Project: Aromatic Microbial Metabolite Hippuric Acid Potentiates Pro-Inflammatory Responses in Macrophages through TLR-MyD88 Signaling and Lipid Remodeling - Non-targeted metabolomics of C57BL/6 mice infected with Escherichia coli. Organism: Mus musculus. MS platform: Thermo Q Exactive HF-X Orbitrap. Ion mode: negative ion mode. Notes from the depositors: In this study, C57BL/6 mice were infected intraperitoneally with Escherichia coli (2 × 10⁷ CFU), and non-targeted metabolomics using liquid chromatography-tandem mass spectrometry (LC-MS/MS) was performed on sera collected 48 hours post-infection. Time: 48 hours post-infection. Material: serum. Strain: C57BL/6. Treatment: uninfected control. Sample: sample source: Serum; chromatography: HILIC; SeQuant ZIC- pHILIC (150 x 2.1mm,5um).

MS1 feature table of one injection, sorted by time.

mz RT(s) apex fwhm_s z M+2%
216.9813 650 3.7e5 13 - -
294.9156 650 3.3e5 40 - -
303.0836 651 6.4e5 9 1 -
285.0730 651 2.7e5 7 - -
205.0354 652 1.9e6 8 1 -
78.9591 655 2.4e6 8 - -
146.0459 655 8.0e5 7 - -
190.0358 655 3.6e5 8 - -
184.9857 656 3.5e6 14 1 -
226.9420 656 5.2e5 8 - -
611.1458 657 3.6e6 8 1 8
667.0661 657 2.7e6 8 1 46
87.0451 657 1.3e6 11 - -
305.0689 657 1.1e6 9 2 -
333.0288 657 7.6e5 9 - -
289.0680 657 7.5e5 7 1 -
271.0574 657 3.0e5 6 - -
334.0266 657 2.7e5 9 2 -
633.1279 657 2.5e5 9 1 -
101.0608 658 1.8e6 32 - -
111.0087 658 9.5e5 5 - -
93.0346 659 3.8e6 8 - -
84.0092 659 3.1e6 8 - -
192.0232 659 2.6e6 3 - -
234.9236 659 2.2e6 6 - -
173.0092 659 1.7e6 3 - -
88.9880 659 8.2e5 6 - -
314.8900 659 7.8e5 6 - -
252.9341 659 7.4e5 6 - -
302.1471 659 5.6e5 8 - -
318.0944 659 3.3e5 8 - -
330.9115 659 3.0e5 5 - -
554.1239 659 3.0e5 8 1 -
312.9010 659 2.6e5 5 - -
78.9591 660 3.4e6 9 - -
274.1411 660 1.1e6 8 - -
196.9386 660 1.1e6 14 - -
272.9338 660 7.5e5 7 - -
294.9935 660 3.7e5 16 - -
360.9499 660 3.5e5 6 - -
138.0196 662 3.4e6 15 - -
392.8773 662 1.4e6 7 - -
372.9027 662 1.0e6 10 - -
374.8665 662 5.9e5 8 - -
91.0221 663 3.5e6 35 - -
78.9589 663 3.0e6 7 - -
351.0571 663 1.6e6 10 1 -
94.9903 663 1.4e6 5 - -
274.8821 663 1.1e6 7 - -
548.8672 663 7.1e5 9 - -
358.9068 663 6.0e5 9 - -
550.8312 663 4.7e5 11 - -
448.8979 663 3.3e5 6 - -
143.1077 664 2.3e6 48 - -
726.7960 664 1.2e6 8 - -
89.0244 664 1.0e6 55 - -
174.9517 664 8.1e5 6 - -
174.9501 664 3.4e5 12 - -
174.9473 664 2.6e5 19 - -
191.0109 664 2.6e5 8 - -
526.8852 665 4.0e6 10 - -
101.0607 665 2.1e6 26 - -
115.0764 665 2.0e6 52 - -
88.9880 665 1.7e6 9 - -
87.0087 665 1.3e6 6 - -
171.1391 665 1.1e6 337 - -
372.8903 665 7.6e5 11 - -
548.8546 665 4.1e5 11 - -
96.9696 666 4.2e6 7 - -
85.0295 666 3.8e6 6 1 -
152.0353 666 4.8e5 502 - -
216.9342 666 4.1e5 60 - -
191.0363 666 3.4e5 6 - -
582.8052 666 3.2e5 10 1 -
78.9590 667 3.8e6 4 - -
138.9706 667 2.1e6 10 - -
366.9838 667 1.5e6 9 1 -
131.9713 667 8.5e5 10 - -
406.8405 667 7.2e5 9 - -
89.9257 667 4.2e5 11 - -
351.9242 667 3.9e5 11 - -
217.0162 667 3.6e5 10 - -
132.9690 667 3.1e5 11 - -
758.7696 667 2.6e5 9 - -
247.9374 667 2.4e5 11 - -
246.9395 668 2.7e6 10 1 38
214.9367 668 2.4e6 22 - -
98.9558 668 1.8e6 3 - -
196.9232 668 1.7e6 3 - -
422.9038 668 1.2e6 9 - -
147.0298 668 8.0e5 10 - -
212.9892 668 8.0e5 9 - -
90.9335 668 5.3e5 10 - -
230.9997 668 5.2e5 10 - -
424.8993 668 4.4e5 10 - -
388.9533 668 3.9e5 8 - -
236.9350 668 3.2e5 10 - -
403.8322 668 3.0e5 13 - -
408.8360 668 2.9e5 8 - -
190.2533 668 2.3e5 10 - -
234.9395 669 6.5e5 10 - -
174.9624 669 5.4e5 19 - -
106.9284 669 5.3e5 10 - -
249.8849 669 2.9e5 82 - -
108.9238 669 2.5e5 8 - -
94.9903 671 2.3e6 9 - -
95.0062 671 6.5e5 9 - -
160.9389 671 4.8e5 10 - -
191.0421 671 4.2e5 6 - -
202.9497 671 3.5e5 11 - -
359.0023 671 3.3e5 8 - -
139.0230 671 2.9e5 105 - -
166.9750 672 1.3e6 10 - -
96.9523 672 5.0e5 6 - -
344.9069 672 4.9e5 9 - -
174.9753 672 4.4e5 12 - -
191.0349 672 2.7e5 13 - -
264.9425 673 2.7e6 9 - -
194.9320 673 8.3e5 11 - -
194.9216 673 5.9e5 7 - -
106.9646 673 4.0e5 13 - -
156.9498 673 3.0e5 11 - -
174.9697 673 2.6e5 21 - -
198.9190 673 2.4e5 12 - -
79.9573 674 5.4e5 7 - -
370.8916 674 4.9e5 8 - -
176.9168 675 2.3e6 11 - -
448.8884 675 2.2e6 15 - -
195.9267 675 2.0e6 11 - -
97.9593 675 1.9e6 9 - -
216.9094 675 5.8e5 9 - -
294.8935 675 5.1e5 9 - -
624.8529 675 4.3e5 11 - -
314.8804 675 3.7e5 15 - -
392.8610 675 3.5e5 6 - -
118.9419 675 3.4e5 10 - -
68.2319 675 2.5e5 15 - -
273.9236 675 2.5e5 13 - -
328.8438 675 2.4e5 10 - -
91.0220 676 3.4e6 11 - -
294.9059 676 3.7e5 15 - -
174.9424 676 3.3e5 11 - -
470.8576 676 3.2e5 12 - -
198.9274 676 2.4e5 7 - -
194.9223 677 8.6e5 12 - -
178.9126 677 3.0e5 12 - -
194.9236 678 8.5e5 7 - -
196.8853 678 6.2e5 13 - -
205.1598 678 2.5e5 283 - -
174.9601 679 9.8e5 30 - -
192.0231 682 4.4e6 4 - -
138.0196 682 3.4e6 4 - -
84.0091 682 3.3e6 8 - -
174.9611 682 1.3e6 33 - -
96.9694 683 3.1e6 24 - -
121.0294 683 2.1e6 54 - -
94.9903 683 1.8e6 30 - -
87.0451 683 1.5e6 38 - -
87.0087 683 4.9e5 13 - -
174.9525 684 1.3e6 18 - -
191.0153 684 4.7e5 16 - -
166.0511 684 2.8e5 291 - -
73.0295 685 1.0e6 52 - -
191.0147 685 4.7e5 11 - -
174.9758 685 3.9e5 9 - -
84.0091 686 3.4e6 8 - -
111.0087 686 2.9e6 7 - -
143.1076 686 2.3e6 8 - -
115.0763 686 1.9e6 4 - -
175.0244 687 1.7e6 4 - -
147.0297 687 2.5e5 6 - -
154.9656 688 1.1e6 22 - -
121.0294 691 2.0e6 9 - -
174.9531 691 1.8e6 20 - -
174.9523 691 1.4e6 27 - -
205.0353 691 3.4e5 8 - -
157.0141 691 3.0e5 8 - -
527.8886 691 3.0e5 83 - -
215.9374 691 3.0e5 63 - -
174.9700 691 2.7e5 10 - -
174.9434 691 2.5e5 51 - -
143.1077 692 2.4e6 18 - -
261.0074 692 4.5e5 10 - -
216.9253 692 3.1e5 77 - -
790.8325 692 3.1e5 12 - -
93.0345 695 4.5e6 44 - -
726.7956 695 2.4e6 80 - -
174.9611 695 1.2e6 43 - -
352.9249 695 7.4e5 126 - -
272.9334 695 3.7e5 80 - -
87.7320 695 2.4e5 129 - -
878.8148 696 3.9e5 25 - -
87.7312 696 3.0e5 129 - -
612.7588 696 2.8e5 16 - -
902.7596 696 2.7e5 52 - -
248.8870 697 3.6e5 144 - -
174.9752 697 3.5e5 35 - -
219.1755 699 3.9e6 48 - -
91.0221 699 3.9e6 69 - -
115.0764 699 2.0e6 13 - -
101.0607 699 2.0e6 20 - -
534.8709 699 3.8e5 81 - -
105.0556 699 3.0e5 69 - -
448.8979 699 2.5e5 52 - -
528.8895 699 2.5e5 87 - -
87.0451 700 1.5e6 9 - -
366.9838 702 5.5e5 37 - -
191.0249 702 5.1e5 17 - -
200.9531 702 4.5e5 152 - -
147.0298 702 3.8e5 20 - -
173.0092 703 2.4e6 7 1 -
702.8501 703 7.8e5 79 1 -
117.0192 703 7.6e5 12 - -
191.0157 703 7.3e5 8 - -
231.9922 703 4.2e5 16 - -
154.9986 703 3.8e5 8 - -
386.0336 704 1.5e6 10 1 10
394.8373 704 2.4e5 76 - -
138.0196 706 3.3e6 5 - -
115.0764 706 2.0e6 9 - -
344.3196 706 9.0e5 26 - -
343.8211 706 2.9e5 24 - -
87.0451 708 1.4e6 6 - -
326.8455 708 5.5e5 18 2 -
343.3219 708 2.6e5 20 - -
116.9284 709 1.1e6 30 - -
174.9376 709 3.3e5 17 - -
246.9919 710 9.5e5 12 1 -
94.9907 711 1.0e6 6 - -
219.1755 712 3.7e6 6 - -
116.9285 712 1.0e6 17 - -
78.9591 713 2.5e6 17 - -
101.0608 713 2.1e6 16 - -
115.0764 713 2.0e6 6 - -
98.9668 715 4.8e5 248 - -
164.8954 715 2.4e5 15 - -
86.9747 718 3.6e6 18 - -
121.0294 718 2.0e6 7 - -
162.8935 718 5.5e5 15 - -
160.8927 718 4.1e5 12 - -
159.8939 718 3.6e5 14 - -
156.8949 718 3.3e5 15 - -
157.1233 719 2.3e6 35 - -
111.0087 719 1.1e6 40 - -
129.0193 719 8.5e5 10 - -
478.8006 719 2.6e5 16 - -
84.0091 721 3.7e6 11 - -
358.9067 721 8.2e5 157 - -
138.0196 722 3.4e6 20 - -
96.9697 722 2.2e6 10 - -
121.0294 722 2.0e6 5 - -
115.0764 722 2.0e6 11 - -
129.0920 722 1.1e6 212 - -
89.0244 722 9.7e5 55 - -
93.0346 724 4.1e6 8 - -
73.0295 724 1.1e6 9 - -
101.0608 726 2.0e6 9 - -
87.0451 726 1.5e6 16 - -
174.9530 727 9.4e5 18 - -
96.9697 728 2.1e6 5 - -
94.9903 728 1.0e6 25 - -
156.9501 729 2.3e5 28 - -
115.0764 731 2.0e6 11 - -
87.0451 731 1.5e6 7 - -
96.9697 732 2.2e6 11 - -
101.0608 732 2.2e6 5 - -
116.9285 732 1.3e6 7 - -
93.0345 734 4.0e6 34 - -
196.8948 734 4.8e5 41 - -
219.1755 735 3.7e6 11 - -
275.8820 735 1.2e6 46 1 -
351.9242 735 7.4e5 126 - -
272.8876 735 6.5e5 42 - -
327.8397 735 4.5e5 27 - -
174.9382 735 3.1e5 47 - -
174.9753 735 3.0e5 17 - -
256.8715 738 5.9e5 67 - -
334.8489 738 3.2e5 36 1 -
86.9747 739 3.1e6 33 - -
101.0607 739 2.0e6 9 - -
84.0091 740 3.8e6 20 - -
276.8803 740 3.6e5 35 - -
121.0294 741 2.0e6 25 - -
658.7114 741 2.9e5 11 2 -
143.1077 743 2.4e6 7 - -
115.0764 744 2.2e6 8 - -
78.9590 745 2.1e6 21 - -
272.9923 745 2.6e5 17 - -
138.0196 746 3.5e6 61 - -
219.1754 746 3.4e6 12 - -
101.0607 746 2.1e6 9 - -
174.9754 749 2.9e5 27 - -
91.0221 753 3.8e6 24 - -
143.1076 753 2.4e6 10 - -
96.9696 753 1.8e6 10 - -
157.1233 754 2.1e6 14 - -
85.0295 754 2.5e5 197 - -
116.9284 755 1.4e6 8 - -
170.9970 755 4.0e5 91 - -
219.1755 757 3.5e6 52 - -
96.9697 757 1.8e6 18 - -
174.9523 757 9.6e5 19 - -
374.8664 757 9.2e5 123 - -
724.8331 757 2.6e5 124 - -
143.1077 758 2.4e6 30 - -
115.0764 758 2.0e6 19 - -
550.8311 758 8.0e5 125 - -
84.0091 761 3.4e6 12 - -
84.0091 766 3.7e6 6 - -
116.9285 766 9.8e5 7 - -
174.9524 767 8.0e5 23 - -
131.0825 767 4.2e5 14 - -
93.0345 769 4.0e6 9 - -
84.0091 770 3.7e6 6 - -
101.0607 771 2.1e6 17 - -
78.9590 772 1.6e6 11 - -
116.9285 772 1.3e6 6 - -
174.9525 773 8.6e5 24 - -
96.9697 774 1.9e6 12 - -
174.9377 775 2.6e5 63 - -
115.0763 776 2.0e6 5 - -
116.9284 776 1.1e6 5 - -
179.8826 776 2.5e5 10 - -
113.9365 778 3.3e5 9 - -
86.9747 779 2.6e6 21 - -
114.9329 779 2.1e6 6 - -
91.0221 780 3.6e6 8 - -
288.9013 780 2.7e6 11 - -
115.0764 780 2.0e6 8 - -
159.1138 780 2.4e5 10 - -
290.8973 780 2.3e5 10 - -
121.0294 781 1.8e6 5 - -
84.0091 783 3.5e6 18 - -
86.9747 784 2.2e6 9 - -
101.0607 785 2.1e6 31 - -
73.0294 785 1.1e6 10 - -
93.0345 787 4.0e6 28 - -
121.0294 787 1.9e6 15 - -
254.9817 787 1.5e6 5 - -
89.0244 787 7.6e5 16 - -
174.9526 789 7.8e5 21 - -
96.9697 790 1.7e6 9 - -
143.1077 791 2.6e6 21 - -
254.9817 791 2.2e6 8 1 4
115.0764 791 2.0e6 9 - -
174.9525 791 9.0e5 16 - -
84.0091 792 3.4e6 8 - -
87.0451 792 1.6e6 19 - -
234.9235 793 2.0e6 90 - -
78.9591 793 1.7e6 15 - -
174.9755 793 2.4e5 33 - -
174.9609 795 7.7e5 17 - -
116.9285 796 9.7e5 21 - -
115.0764 799 2.1e6 11 - -
174.9525 799 8.2e5 17 - -
84.0091 801 3.4e6 8 - -
86.9747 801 2.2e6 18 - -
96.9697 802 1.6e6 24 - -
87.0451 802 1.5e6 12 - -
174.9525 802 7.6e5 21 - -
91.0221 804 3.8e6 10 - -
78.9591 804 1.6e6 8 - -
145.0982 806 1.0e6 5 - -
138.0196 807 3.3e6 10 - -
121.0294 807 1.9e6 9 - -
96.9696 807 1.4e6 7 - -
809.2578 807 1.1e6 11 2 -
89.0244 807 7.3e5 25 - -
115.0764 808 2.1e6 16 - -
539.1686 808 3.9e5 10 3 -
174.9749 808 2.3e5 34 - -
174.9609 809 7.2e5 23 - -
154.0622 810 7.4e5 27 - -
414.8590 810 2.3e5 71 - -
121.0294 814 1.9e6 8 - -
406.8404 814 4.7e5 71 - -
138.0196 815 3.3e6 29 - -
234.9235 815 3.1e6 115 - -
87.0451 815 1.5e6 8 - -
252.9340 815 1.2e6 155 - -
154.0622 815 9.2e5 5 1 -
372.8903 815 7.7e5 165 - -
343.0441 815 4.4e5 16 - -
343.0316 815 3.4e5 15 - -
312.9009 815 2.4e5 130 - -
408.8360 815 2.4e5 53 - -
116.9284 816 8.6e5 11 - -
385.9461 816 2.3e5 56 - -
157.1233 817 1.9e6 5 - -
78.9590 817 1.5e6 18 - -
174.9611 817 7.1e5 35 - -
174.9528 817 5.5e5 5 - -
87.0451 818 1.3e6 3 - -
84.0091 820 3.5e6 5 - -
115.0764 822 2.0e6 18 - -
157.1233 822 2.0e6 9 - -
121.0294 822 1.8e6 16 - -
73.0295 822 1.1e6 21 - -
87.0451 823 1.5e6 20 - -
84.0091 824 3.3e6 8 - -
